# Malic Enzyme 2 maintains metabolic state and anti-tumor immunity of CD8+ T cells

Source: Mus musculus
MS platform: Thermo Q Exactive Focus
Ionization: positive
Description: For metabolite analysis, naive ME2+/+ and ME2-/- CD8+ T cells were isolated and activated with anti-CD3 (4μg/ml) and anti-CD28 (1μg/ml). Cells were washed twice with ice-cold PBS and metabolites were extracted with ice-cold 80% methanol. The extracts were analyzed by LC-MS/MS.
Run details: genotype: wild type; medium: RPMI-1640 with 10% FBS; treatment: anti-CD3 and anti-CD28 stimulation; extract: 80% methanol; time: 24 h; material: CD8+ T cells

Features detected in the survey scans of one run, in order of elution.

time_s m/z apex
855 122.924 1.7e6
855 146.165 1.4e6
855 79.990 4.6e5
855 236.941 2.3e5
855 129.139 2.1e5
855 172.152 1.5e5
855 538.162 1.5e5
855 492.692 1.4e5
855 423.982 1.4e5
855 354.773 1.3e5
855 360.026 1.3e5
857 350.754 2.0e6
857 196.868 1.5e6
857 196.952 1.2e6
857 317.115 9.3e5
857 270.807 8.1e5
857 310.819 7.2e5
857 352.752 7.0e5
857 366.785 6.8e5
857 406.720 6.7e5
857 252.834 6.5e5
857 176.884 6.2e5
857 334.780 5.8e5
857 257.933 5.3e5
857 408.796 4.5e5
857 136.943 3.9e5
857 278.862 3.9e5
857 441.188 3.5e5
857 390.831 3.5e5
857 136.936 3.2e5
857 390.747 3.1e5
857 429.240 2.2e5
857 386.026 2.2e5
857 280.949 1.9e5
857 136.918 1.6e5
857 176.907 1.5e5
857 614.656 1.3e5
858 334.892 1.9e6
858 392.906 1.7e6
858 137.943 1.4e6
858 372.829 1.2e6
858 350.895 1.1e6
858 330.818 1.1e6
858 274.909 9.2e5
858 220.901 9.1e5
858 235.920 8.8e5
858 274.852 8.7e5
858 412.764 8.5e5
858 278.951 7.5e5
858 334.864 6.7e5
858 177.878 6.4e5
858 396.790 5.5e5
858 432.841 5.3e5
858 176.871 5.1e5
858 176.870 4.7e5
858 356.855 4.4e5
858 139.915 4.2e5
858 374.808 4.2e5
858 176.880 3.8e5
858 414.897 3.7e5
858 233.078 3.6e5
858 394.904 3.3e5
858 300.946 3.0e5
858 238.913 2.8e5
858 490.883 2.8e5
858 352.894 2.7e5
858 454.832 2.7e5
858 474.765 2.6e5
858 320.876 2.5e5
858 124.923 2.4e5
858 276.868 2.3e5
858 196.943 2.2e5
858 204.927 2.2e5
858 376.297 2.2e5
858 776.613 2.1e5
858 488.807 2.1e5
858 276.850 1.9e5
858 179.877 1.8e5
858 98.984 1.6e5
858 194.905 1.6e5
858 412.821 1.6e5
858 416.895 1.6e5
858 512.874 1.5e5
858 512.739 1.5e5
858 317.923 1.5e5
858 336.862 1.3e5
858 248.896 1.3e5
859 290.883 2.4e6
859 316.920 2.1e6
859 252.919 1.1e6
859 180.871 1.0e6
859 316.785 1.0e6
859 192.906 8.9e5
859 276.831 8.3e5
859 292.881 6.9e5
859 318.878 6.7e5
859 430.871 5.8e5
859 220.941 5.7e5
859 470.806 5.5e5
859 476.744 4.9e5
